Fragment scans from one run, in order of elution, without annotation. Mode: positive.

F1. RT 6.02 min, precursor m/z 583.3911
strong (>30%): 583.390
weak (<5%): 117.057 176.042 214.944 228.963 304.250 519.260 520.270 558.011

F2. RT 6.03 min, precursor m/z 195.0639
strong (>30%): 138.035
medium (5-30%): 83.021 110.036 123.009 139.040 195.063

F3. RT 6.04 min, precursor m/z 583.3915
strong (>30%): 583.390
weak (<5%): 64.932 104.957 172.954 176.042 186.969 214.944 228.964 268.979 304.244 447.290 519.259 581.338

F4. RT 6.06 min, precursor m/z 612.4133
strong (>30%): 612.412
medium (5-30%): 228.962
weak (<5%): 117.056 128.919 214.946 583.397

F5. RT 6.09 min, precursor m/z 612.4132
strong (>30%): 612.412
weak (<5%): 117.058 186.970 214.945 228.963

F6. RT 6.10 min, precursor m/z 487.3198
strong (>30%): 487.318
medium (5-30%): 104.956 172.954 186.970 254.964
weak (<5%): 90.938 128.920 184.864 195.063 266.874 268.982 283.247 485.347

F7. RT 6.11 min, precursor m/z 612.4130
strong (>30%): 612.413
weak (<5%): 214.945 228.963

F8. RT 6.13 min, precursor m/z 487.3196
strong (>30%): 487.319
medium (5-30%): 104.957 186.971 268.980
weak (<5%): 128.920 162.879 172.955 176.043 184.864 187.972 254.962 266.876 466.299 466.792

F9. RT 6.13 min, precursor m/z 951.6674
strong (>30%): 951.667
weak (<5%): 128.919 140.037 214.946 228.966

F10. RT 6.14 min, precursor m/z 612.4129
strong (>30%): 612.412
weak (<5%): 104.955 186.970 214.947 228.963 582.390 610.723

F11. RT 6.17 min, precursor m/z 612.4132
strong (>30%): 612.412
medium (5-30%): 228.963
weak (<5%): 104.955 172.955 184.863 186.970 214.947 268.980 301.197 383.207 582.383 609.337 610.719

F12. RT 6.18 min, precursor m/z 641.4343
strong (>30%): 641.434
weak (<5%): 117.058 186.970 228.963 254.966 301.198 363.161 519.262 559.138 561.132 581.111 611.063 612.414 612.917

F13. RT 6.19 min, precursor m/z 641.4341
strong (>30%): 641.435
weak (<5%): 128.924 186.967 214.949 228.963 301.197 559.125 612.410

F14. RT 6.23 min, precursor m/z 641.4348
strong (>30%): 641.435
weak (<5%): 228.965

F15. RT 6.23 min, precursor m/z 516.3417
strong (>30%): 516.342
medium (5-30%): 186.971
weak (<5%): 104.955 123.085 184.868 195.062 214.941 228.964 268.978 301.199 444.376 446.393 495.317 513.324

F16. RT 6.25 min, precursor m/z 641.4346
strong (>30%): 641.434
weak (<5%): 228.962

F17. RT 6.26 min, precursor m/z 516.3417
strong (>30%): 516.341
medium (5-30%): 104.956 186.970
weak (<5%): 123.084 128.921 184.863 188.943 214.946 228.963 268.981 444.378 495.319 495.824 496.315

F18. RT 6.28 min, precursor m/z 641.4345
strong (>30%): 641.434
weak (<5%): 117.056 228.963

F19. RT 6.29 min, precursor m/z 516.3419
strong (>30%): 516.341
medium (5-30%): 104.956 123.083 186.971 214.944 228.966 268.984 444.378
weak (<5%): 128.921 184.863 381.287 445.379 446.385 513.330

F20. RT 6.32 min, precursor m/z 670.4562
strong (>30%): 670.456
weak (<5%): 104.956 184.866 195.066 228.961 266.873 311.132 381.287 519.259 520.262 640.431 641.437 641.940 642.941

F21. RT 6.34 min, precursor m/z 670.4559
strong (>30%): 670.456
weak (<5%): 117.057 186.971 195.066 228.964 233.154 519.259 640.436 641.438 641.942

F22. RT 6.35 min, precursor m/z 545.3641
strong (>30%): 545.363
medium (5-30%): 104.957 228.962
weak (<5%): 64.932 124.086 172.954 184.862 186.970 214.946 381.288 382.293 472.411 524.338 543.392

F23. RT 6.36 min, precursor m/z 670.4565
strong (>30%): 670.456
weak (<5%): 184.865 195.064 228.962 519.256

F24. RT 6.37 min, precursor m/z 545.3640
strong (>30%): 545.364
weak (<5%): 64.936 104.955 123.082 128.921 157.092 175.010 186.972 214.946 228.963 381.283 474.423 524.343 543.487

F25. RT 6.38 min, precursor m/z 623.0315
strong (>30%): 477.985 540.003 623.031
medium (5-30%): 228.962 289.928 331.940 351.949 393.961 413.972 415.967 455.982 475.987 541.005 558.015

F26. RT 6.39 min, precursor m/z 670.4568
strong (>30%): 670.455
weak (<5%): 228.964 519.255

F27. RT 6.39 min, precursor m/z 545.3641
strong (>30%): 545.363
medium (5-30%): 228.963
weak (<5%): 104.957 184.861 186.970 214.946 229.966 472.408 524.344 524.832

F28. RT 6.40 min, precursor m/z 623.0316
strong (>30%): 477.985 540.003 558.014 623.032
medium (5-30%): 228.964 331.941 351.949 393.961 395.960 413.968 415.964 455.983 475.989 541.002

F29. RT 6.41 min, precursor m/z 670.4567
strong (>30%): 670.456
weak (<5%): 186.973 195.065 228.964 519.258 520.263 640.424

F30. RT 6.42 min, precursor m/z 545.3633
strong (>30%): 545.364
medium (5-30%): 228.963
weak (<5%): 104.956 128.921 176.041 184.864 186.970 214.945 229.969 242.827 254.968 472.415 542.670 543.492

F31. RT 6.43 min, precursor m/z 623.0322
strong (>30%): 477.984 540.004 558.013 623.032
medium (5-30%): 228.963 289.929 331.941 351.951 393.961 413.967 415.966 455.982 475.990 541.009

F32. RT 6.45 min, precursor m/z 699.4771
strong (>30%): 699.477
weak (<5%): 117.057 162.047 175.105 228.964 233.152 390.881 524.482 662.446 669.445 669.956 670.454 670.961 671.456

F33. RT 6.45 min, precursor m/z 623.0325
strong (>30%): 477.985 540.004 623.030
medium (5-30%): 289.928 331.941 351.949 353.944 393.961 413.969 415.963 455.981 475.988 541.009 558.012

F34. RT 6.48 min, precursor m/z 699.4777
strong (>30%): 699.477
weak (<5%): 117.056 228.963 669.948 670.453

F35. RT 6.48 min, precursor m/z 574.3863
strong (>30%): 574.384
weak (<5%): 184.865 186.968 228.962 266.876 308.866 519.262 553.363 553.861 554.362 571.377 571.705

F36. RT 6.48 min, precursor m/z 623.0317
strong (>30%): 477.983 540.002 558.014 623.032
medium (5-30%): 289.929 331.941 351.948 393.962 413.968 415.962 455.982 457.979 475.988 541.005

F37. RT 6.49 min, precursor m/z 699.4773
strong (>30%): 699.477
weak (<5%): 117.058 228.962

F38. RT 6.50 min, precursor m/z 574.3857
strong (>30%): 574.385
weak (<5%): 104.957 176.041 184.863 186.969 214.944 266.871 329.236 553.362 553.859 554.367

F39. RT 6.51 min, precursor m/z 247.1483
strong (>30%): 124.054 148.057
medium (5-30%): 80.908 83.019 107.025 120.047 125.058 165.085 184.864

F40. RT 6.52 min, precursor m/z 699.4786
strong (>30%): 699.478
weak (<5%): 175.108 228.964 669.446 669.951

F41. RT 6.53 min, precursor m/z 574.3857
strong (>30%): 574.385
weak (<5%): 104.957 157.092 176.038 184.866 186.970 195.061 244.934 266.873 329.231 330.233 493.248 553.357 553.868

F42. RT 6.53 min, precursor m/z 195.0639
strong (>30%): 110.036 138.035 195.063
medium (5-30%): 83.020 109.004 123.009

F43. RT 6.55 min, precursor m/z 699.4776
strong (>30%): 699.477
weak (<5%): 117.056 329.229 669.102

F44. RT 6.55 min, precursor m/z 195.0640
strong (>30%): 138.035 195.064
medium (5-30%): 83.021 109.004 110.037 123.010

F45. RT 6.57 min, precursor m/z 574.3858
strong (>30%): 574.384
medium (5-30%): 104.956 184.864 329.229 571.422
weak (<5%): 186.973 266.874 411.238 519.255 553.360 571.321 571.698 572.037 572.427

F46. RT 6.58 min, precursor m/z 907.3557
strong (>30%): 907.356
weak (<5%): 515.191

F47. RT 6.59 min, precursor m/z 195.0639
strong (>30%): 138.035
medium (5-30%): 83.020 109.005 110.036 123.011 139.038 195.063

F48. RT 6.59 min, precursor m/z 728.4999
strong (>30%): 728.499
medium (5-30%): 685.436 686.439
weak (<5%): 117.059 162.046 194.980 687.442 688.455 692.475 698.469 698.974 699.478 699.972

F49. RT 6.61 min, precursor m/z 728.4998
strong (>30%): 728.500
medium (5-30%): 685.440 686.438
weak (<5%): 117.058 175.107 194.978 642.429 687.445 698.465 699.479

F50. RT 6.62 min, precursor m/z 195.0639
strong (>30%): 138.035
medium (5-30%): 110.036 123.009 195.064
weak (<5%): 83.020 139.041

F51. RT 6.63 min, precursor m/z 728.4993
strong (>30%): 728.499
medium (5-30%): 685.435
weak (<5%): 117.058 175.106 184.864 194.978 519.255 686.440 687.450

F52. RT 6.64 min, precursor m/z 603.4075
strong (>30%): 603.407
medium (5-30%): 519.258
weak (<5%): 104.956 186.970 228.964 346.777 520.260 521.265 582.379 582.885 600.725 601.070 601.404

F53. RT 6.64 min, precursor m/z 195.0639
strong (>30%): 138.035
medium (5-30%): 83.021 110.036 123.009 195.063

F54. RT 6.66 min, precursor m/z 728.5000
strong (>30%): 728.499
medium (5-30%): 685.438
weak (<5%): 175.109 186.971 194.977 686.438 687.440

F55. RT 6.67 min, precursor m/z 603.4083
strong (>30%): 603.407
medium (5-30%): 519.257
weak (<5%): 157.095 184.865 186.972 226.856 308.870 520.259 582.379 600.056 600.724

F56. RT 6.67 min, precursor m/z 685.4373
strong (>30%): 685.438
medium (5-30%): 519.260
weak (<5%): 176.040 184.864 186.967 228.962 266.874 346.777 520.262 603.913 648.437 648.950 654.445 683.471

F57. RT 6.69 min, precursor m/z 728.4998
strong (>30%): 728.499
medium (5-30%): 685.438 686.442
weak (<5%): 519.258 687.437 698.963 726.811

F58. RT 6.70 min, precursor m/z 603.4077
strong (>30%): 519.258 603.408
medium (5-30%): 184.865 228.965 308.868 520.260
weak (<5%): 104.956 186.972 346.773 521.266 601.056 601.480

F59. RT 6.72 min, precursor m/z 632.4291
strong (>30%): 632.428
weak (<5%): 184.865 228.964 266.875 346.774 495.293 553.294 603.408 605.729 611.407 629.406 629.747 630.074 630.407

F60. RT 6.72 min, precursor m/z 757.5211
strong (>30%): 757.520
weak (<5%): 157.074 175.106 184.866 389.241 413.262 519.272 686.434 727.489 728.006 728.496 729.005 729.497 754.471

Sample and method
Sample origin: Paenibacillus
Instrument: impact HD
Sample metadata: time: 96 h; material: bacterial culture extract; medium: Nutrient Broth
Study: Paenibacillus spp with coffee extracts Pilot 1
